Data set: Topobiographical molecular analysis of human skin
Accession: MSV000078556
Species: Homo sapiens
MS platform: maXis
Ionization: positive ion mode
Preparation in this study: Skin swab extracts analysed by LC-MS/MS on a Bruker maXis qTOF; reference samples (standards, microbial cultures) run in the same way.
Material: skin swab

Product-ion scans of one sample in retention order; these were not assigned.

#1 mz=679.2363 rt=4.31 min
```text
105.031 (I=3)
163.080 (I=3)
196.944 (I=2)
201.117 (I=2)
337.103 (I=48)
338.105 (I=15)
365.134 (I=100)
365.218 (I=3)
366.137 (I=23)
367.145 (I=5)
439.242 (I=2)
442.300 (I=2)
445.270 (I=2)
639.566 (I=2)
```

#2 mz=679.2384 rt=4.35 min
```text
105.073 (I=2)
233.045 (I=2)
249.076 (I=2)
284.169 (I=3)
295.149 (I=2)
337.102 (I=44)
338.109 (I=12)
363.863 (I=2)
364.087 (I=2)
365.134 (I=100)
366.139 (I=19)
367.140 (I=3)
372.703 (I=3)
381.137 (I=2)
417.126 (I=2)
433.228 (I=2)
442.012 (I=2)
495.300 (I=4)
515.127 (I=3)
617.778 (I=2)
637.120 (I=3)
651.903 (I=2)
676.217 (I=2)
```

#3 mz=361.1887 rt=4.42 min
```text
105.032 (I=35)
106.034 (I=4)
123.121 (I=3)
149.054 (I=2)
162.954 (I=2)
163.074 (I=100)
164.080 (I=14)
164.110 (I=3)
165.080 (I=4)
170.057 (I=2)
187.095 (I=3)
205.092 (I=3)
207.002 (I=3)
211.052 (I=2)
229.080 (I=2)
243.097 (I=3)
261.110 (I=2)
279.111 (I=2)
282.085 (I=2)
299.984 (I=3)
313.096 (I=3)
319.098 (I=2)
325.179 (I=2)
359.262 (I=3)
```

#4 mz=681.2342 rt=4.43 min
```text
107.053 (I=2)
207.116 (I=3)
313.089 (I=3)
318.246 (I=2)
329.982 (I=3)
337.103 (I=41)
338.108 (I=7)
338.875 (I=3)
339.132 (I=2)
340.121 (I=2)
342.987 (I=2)
353.191 (I=3)
365.134 (I=100)
366.135 (I=25)
367.143 (I=5)
371.062 (I=2)
404.989 (I=2)
458.076 (I=3)
511.055 (I=3)
518.118 (I=2)
518.213 (I=2)
555.156 (I=3)
591.715 (I=2)
618.830 (I=3)
636.061 (I=2)
```

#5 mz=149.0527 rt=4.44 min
```text
105.032 (I=100)
105.068 (I=20)
106.005 (I=21)
106.037 (I=32)
110.009 (I=20)
113.983 (I=19)
119.015 (I=21)
130.006 (I=38)
130.963 (I=25)
131.999 (I=17)
147.048 (I=19)
```

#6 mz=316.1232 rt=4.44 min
```text
105.033 (I=23)
106.037 (I=5)
123.011 (I=6)
149.058 (I=100)
149.165 (I=5)
150.059 (I=10)
151.065 (I=5)
157.082 (I=5)
177.098 (I=5)
195.043 (I=5)
229.059 (I=6)
256.074 (I=4)
259.086 (I=5)
275.011 (I=4)
297.089 (I=4)
299.100 (I=4)
304.991 (I=4)
```

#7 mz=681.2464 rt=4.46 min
```text
105.071 (I=3)
107.971 (I=5)
159.036 (I=3)
163.068 (I=2)
194.765 (I=4)
199.104 (I=4)
275.199 (I=3)
299.176 (I=4)
337.104 (I=71)
338.106 (I=12)
339.102 (I=7)
339.978 (I=3)
341.189 (I=3)
345.041 (I=3)
352.993 (I=3)
365.134 (I=100)
366.137 (I=27)
367.139 (I=3)
428.099 (I=3)
509.242 (I=4)
510.860 (I=2)
532.550 (I=3)
547.658 (I=4)
549.129 (I=3)
567.113 (I=5)
627.357 (I=4)
644.412 (I=3)
```

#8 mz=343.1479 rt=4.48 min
```text
91.064 (I=2)
105.032 (I=39)
106.035 (I=6)
109.027 (I=2)
109.077 (I=3)
122.071 (I=3)
136.079 (I=2)
163.075 (I=100)
164.077 (I=16)
165.088 (I=3)
215.022 (I=3)
221.113 (I=3)
225.048 (I=4)
262.113 (I=3)
271.017 (I=3)
277.937 (I=2)
289.172 (I=2)
291.099 (I=3)
303.013 (I=3)
```

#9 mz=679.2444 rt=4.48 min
```text
144.062 (I=2)
302.168 (I=3)
335.186 (I=2)
337.103 (I=71)
338.106 (I=14)
339.107 (I=2)
365.134 (I=100)
366.139 (I=30)
367.137 (I=6)
```

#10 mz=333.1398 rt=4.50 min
```text
104.998 (I=5)
105.032 (I=43)
127.005 (I=6)
129.054 (I=5)
149.059 (I=100)
150.061 (I=22)
151.068 (I=6)
204.049 (I=4)
233.081 (I=4)
235.013 (I=5)
251.050 (I=4)
266.093 (I=5)
291.125 (I=5)
298.169 (I=5)
312.063 (I=4)
331.136 (I=5)
```

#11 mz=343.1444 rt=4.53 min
```text
105.032 (I=36)
106.034 (I=6)
121.021 (I=3)
163.073 (I=100)
164.079 (I=13)
187.035 (I=4)
189.086 (I=4)
233.030 (I=3)
247.006 (I=4)
250.087 (I=3)
326.212 (I=4)
341.261 (I=3)
```

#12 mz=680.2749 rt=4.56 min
```text
229.140 (I=3)
238.936 (I=3)
280.105 (I=3)
293.927 (I=4)
321.169 (I=3)
337.103 (I=54)
338.104 (I=13)
339.095 (I=3)
365.134 (I=100)
365.279 (I=3)
366.137 (I=50)
367.139 (I=5)
479.183 (I=3)
485.942 (I=3)
512.819 (I=4)
543.673 (I=3)
582.010 (I=3)
618.108 (I=3)
637.240 (I=3)
637.330 (I=3)
661.389 (I=3)
```
